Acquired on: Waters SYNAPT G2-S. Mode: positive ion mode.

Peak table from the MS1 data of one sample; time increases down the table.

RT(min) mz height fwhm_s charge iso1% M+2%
12.62 684.803 2.2e2 36 - - -
12.70 224.029 5.4e2 64 - - -
12.70 436.859 4.8e2 144 - - -
12.70 133.076 4.5e2 195 - - -
12.70 227.125 4.2e2 127 - - -
12.70 639.260 3.9e2 41 - - -
12.70 407.131 3.5e2 44 - - -
12.70 191.118 2.9e2 56 - - -
12.70 329.194 2.8e2 28 - - -
12.70 336.130 2.8e2 36 - - -
12.70 121.040 2.7e2 52 - - -
12.70 391.157 2.6e2 100 - - -
12.70 444.245 2.3e2 71 - - -
12.70 231.084 1.8e2 59 - - -
12.70 631.776 1.6e2 31 - - -
12.75 139.124 6.3e2 131 - - -
12.75 310.914 4.7e2 28 - - -
12.75 245.136 4.1e2 108 - - -
12.75 192.910 2.9e2 59 - - -
12.75 550.629 2.6e2 28 - - -
12.75 312.167 2.4e2 49 - - -
12.75 565.232 2.2e2 28 - - -
12.81 415.150 4.4e2 20 - - -
12.81 165.049 3.7e2 212 - - -
12.81 145.106 2.6e2 51 - - -
12.81 327.230 2.3e2 24 - - -
12.81 152.062 1.8e2 31 - - -
12.89 483.179 7.6e2 20 - - -
12.89 245.115 4.0e2 56 - - -
12.89 163.123 3.5e2 212 - - -
12.89 277.105 3.5e2 49 - - -
12.89 164.144 2.8e2 36 - - -
12.89 609.258 2.8e2 59 - - -
12.89 845.694 2.4e2 40 - - -
12.95 135.092 4.9e2 72 - - -
12.95 467.204 4.4e2 28 - - -
12.95 150.128 4.4e2 48 - - -
12.95 499.152 4.0e2 20 - - -
12.95 172.153 3.7e2 36 - - -
12.95 192.113 3.3e2 59 - - -
12.95 350.259 3.0e2 31 - - -
12.95 189.052 2.8e2 72 - - -
12.95 356.191 2.7e2 131 - - -
12.95 126.112 2.7e2 56 - - -
12.95 301.139 2.2e2 24 - - -
13.03 187.094 4.6e2 53 - - -
13.03 165.139 3.6e2 59 - - -
13.08 138.103 1.4e3 128 - - -
13.08 354.284 8.1e2 151 - - -
13.08 271.187 6.6e2 64 - - -
13.08 153.103 5.0e2 20 - - -
13.08 168.112 4.4e2 40 - - -
13.08 182.128 4.2e2 41 - - -
13.08 353.209 3.9e2 48 - - -
13.08 204.113 2.8e2 51 - - -
13.16 271.151 9.5e2 56 - - -
13.16 177.114 8.2e2 44 - - -
13.16 231.122 7.2e2 40 - - -
13.16 207.124 5.3e2 28 - - -
13.16 376.218 4.3e2 56 - - -
13.16 182.190 3.7e2 31 - - -
13.16 411.858 3.7e2 35 - - -
13.16 505.166 3.2e2 84 - - -
13.16 206.129 3.1e2 56 - - -
13.16 577.246 2.8e2 115 - - -
13.16 190.109 2.3e2 103 - - -
13.22 290.074 1.2e3 63 - - -
13.22 834.751 1.1e3 25 - - -
13.22 110.072 1.1e3 28 - - -
13.22 107.061 1.1e3 20 - - -
13.22 426.820 8.1e2 12 - - -
13.22 123.941 7.4e2 25 - - -
13.22 136.087 7.0e2 80 - - -
13.22 255.122 6.0e2 64 - - -
13.22 292.073 5.9e2 28 - - -
13.22 206.140 5.6e2 25 - - -
13.22 637.245 4.2e2 20 - - -
13.22 593.221 4.1e2 79 - - -
13.22 373.218 3.5e2 40 - - -
13.22 192.125 2.9e2 33 - - -
13.22 631.797 2.5e2 20 - - -
13.28 494.808 1.6e3 17 - - -
13.28 189.114 1.5e3 32 - - -
13.28 122.097 1.4e3 240 - - -
13.28 630.784 1.3e3 17 - - -
13.28 124.923 1.3e3 28 - - -
13.28 206.886 1.1e3 24 - - -
13.28 162.103 1.0e3 176 - - -
13.28 139.915 1.0e3 25 - - -
13.28 782.732 9.8e2 12 - - -
13.28 464.860 8.6e2 20 - - -
13.28 400.819 8.4e2 12 - - -
13.28 646.761 8.3e2 12 - - -
13.28 178.123 7.8e2 17 - - -
13.28 454.830 7.6e2 20 - - -
13.28 463.866 7.2e2 17 - - -
13.28 259.914 6.1e2 28 - - -
13.28 684.794 5.5e2 20 - - -
13.28 470.804 5.3e2 12 - - -
13.28 606.780 5.3e2 25 - - -
